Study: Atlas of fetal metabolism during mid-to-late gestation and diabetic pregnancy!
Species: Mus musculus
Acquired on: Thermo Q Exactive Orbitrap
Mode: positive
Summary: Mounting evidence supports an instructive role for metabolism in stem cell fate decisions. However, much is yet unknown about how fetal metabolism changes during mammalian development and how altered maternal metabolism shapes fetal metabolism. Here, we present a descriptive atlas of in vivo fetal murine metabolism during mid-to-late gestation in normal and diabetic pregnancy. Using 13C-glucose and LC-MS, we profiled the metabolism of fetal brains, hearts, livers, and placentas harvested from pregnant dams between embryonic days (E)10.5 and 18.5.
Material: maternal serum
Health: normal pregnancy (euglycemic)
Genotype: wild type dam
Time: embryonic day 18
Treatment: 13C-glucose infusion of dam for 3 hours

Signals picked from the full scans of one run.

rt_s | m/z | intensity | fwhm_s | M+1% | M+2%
11 | 167.1537 | 2.6e4 | 34 | - | -
24 | 405.2211 | 5.2e3 | 27 | - | -
24 | 262.9423 | 5.0e3 | 58 | - | -
28 | 232.1898 | 4.8e3 | 24 | - | -
28 | 201.1842 | 4.5e3 | 17 | - | -
31 | 212.0595 | 5.6e4 | 27 | - | -
31 | 220.1321 | 4.9e3 | 48 | - | -
38 | 212.0100 | 3.5e4 | 24 | - | -
41 | 157.1694 | 5.0e4 | 51 | 10 | -
41 | 118.0723 | 5.9e3 | 65 | - | -
41 | 211.0664 | 5.1e3 | 34 | - | -
41 | 134.0806 | 5.0e3 | 61 | - | -
41 | 382.0389 | 4.9e3 | 58 | - | -
41 | 227.1629 | 4.6e3 | 61 | - | -
41 | 150.0908 | 4.3e3 | 41 | - | -
41 | 213.1314 | 4.3e3 | 21 | - | -
45 | 229.1257 | 4.0e3 | 24 | - | -
48 | 408.3664 | 5.2e3 | 41 | - | -
52 | 212.1139 | 1.8e4 | 31 | - | -
52 | 91.0544 | 5.4e3 | 17 | - | -
52 | 193.0011 | 5.1e3 | 44 | - | -
52 | 208.1538 | 4.0e3 | 48 | - | -
55 | 236.0803 | 5.3e3 | 61 | - | -
55 | 155.0809 | 5.1e3 | 44 | - | -
55 | 538.0103 | 4.3e3 | 24 | - | -
55 | 104.0671 | 3.9e3 | 28 | - | -
55 | 468.3873 | 3.7e3 | 31 | - | -
59 | 627.1129 | 6.0e3 | 65 | - | -
59 | 234.1699 | 5.7e3 | 48 | - | -
59 | 399.2108 | 5.0e3 | 21 | - | -
59 | 209.1529 | 4.9e3 | 37 | - | -
59 | 478.0266 | 4.6e3 | 48 | - | -
59 | 211.0958 | 4.5e3 | 24 | - | -
62 | 313.9818 | 4.2e3 | 44 | - | -
65 | 212.0628 | 5.2e4 | 44 | - | -
65 | 234.0383 | 5.2e3 | 51 | - | -
65 | 177.0853 | 4.8e3 | 37 | - | -
65 | 239.1277 | 4.6e3 | 34 | - | -
69 | 405.1975 | 1.1e4 | 71 | - | -
69 | 104.0591 | 7.5e3 | 65 | - | -
69 | 318.9373 | 5.2e3 | 44 | - | -
69 | 201.1478 | 4.4e3 | 21 | - | -
69 | 215.1381 | 4.3e3 | 31 | - | -
72 | 212.0492 | 9.5e3 | 30 | - | -
75 | 274.1749 | 2.4e4 | 71 | - | -
75 | 202.0678 | 1.2e4 | 51 | - | -
75 | 186.1062 | 5.7e3 | 27 | - | -
79 | 213.0934 | 3.0e4 | 17 | - | -
85 | 328.1984 | 3.9e5 | 12 | - | -
85 | 422.9252 | 3.1e5 | 12 | - | -
85 | 403.9152 | 2.7e5 | 12 | - | -
88 | 126.0789 | 3.9e5 | 12 | - | -
88 | 357.2134 | 3.9e5 | 17 | - | -
88 | 72.8142 | 3.8e5 | 17 | - | -
88 | 374.5768 | 3.6e5 | 17 | - | -
88 | 498.8021 | 3.5e5 | 12 | - | -
88 | 405.5228 | 3.2e5 | 15 | - | -
88 | 379.2083 | 3.0e5 | 12 | - | -
91 | 85.5071 | 4.1e5 | 17 | - | -
91 | 576.3672 | 4.1e5 | 12 | - | -
91 | 392.7679 | 4.0e5 | 19 | - | -
91 | 578.3720 | 2.2e5 | 12 | - | -
94 | 522.2468 | 4.1e5 | 16 | - | -
94 | 325.3200 | 3.9e5 | 45 | - | -
94 | 256.1777 | 3.9e5 | 25 | - | -
94 | 83.0848 | 3.8e5 | 11 | - | -
94 | 280.2011 | 3.3e5 | 19 | - | -
94 | 430.2421 | 2.9e5 | 11 | - | -
94 | 435.3927 | 2.4e5 | 14 | - | -
94 | 92.7323 | 2.3e5 | 17 | - | -
96 | 336.5666 | 4.2e5 | 37 | - | -
96 | 730.4171 | 4.2e5 | 11 | - | -
96 | 432.2363 | 3.8e5 | 31 | - | -
96 | 444.3302 | 3.4e5 | 16 | - | -
96 | 128.1066 | 3.2e5 | 28 | - | -
96 | 226.2157 | 3.1e5 | 31 | - | -
96 | 561.8897 | 2.9e5 | 17 | - | -
96 | 91.2868 | 2.8e5 | 19 | - | -
96 | 107.0855 | 2.7e5 | 25 | - | -
96 | 350.3251 | 2.4e5 | 14 | - | -
96 | 504.8481 | 2.4e5 | 16 | - | -
96 | 805.5551 | 2.1e5 | 17 | - | -
99 | 210.1846 | 4.3e5 | 28 | - | -
99 | 91.2858 | 4.2e5 | 31 | - | -
99 | 561.3966 | 4.2e5 | 22 | - | -
99 | 280.2373 | 4.2e5 | 22 | - | -
99 | 890.4958 | 4.0e5 | 11 | - | -
99 | 196.1689 | 4.0e5 | 33 | - | -
99 | 300.2886 | 3.6e5 | 20 | - | -
99 | 71.0851 | 3.3e5 | 33 | - | -
99 | 125.0958 | 3.2e5 | 34 | - | -
99 | 319.2732 | 3.0e5 | 11 | - | -
99 | 609.5180 | 3.0e5 | 17 | - | -
99 | 483.4867 | 2.5e5 | 14 | - | -
99 | 118.0649 | 2.5e5 | 36 | - | -
99 | 314.1950 | 2.3e5 | 22 | - | -
102 | 279.1583 | 4.2e5 | 34 | - | -
102 | 404.4207 | 4.2e5 | 14 | - | -
102 | 341.3147 | 4.0e5 | 28 | - | -
102 | 305.2574 | 3.9e5 | 11 | - | -
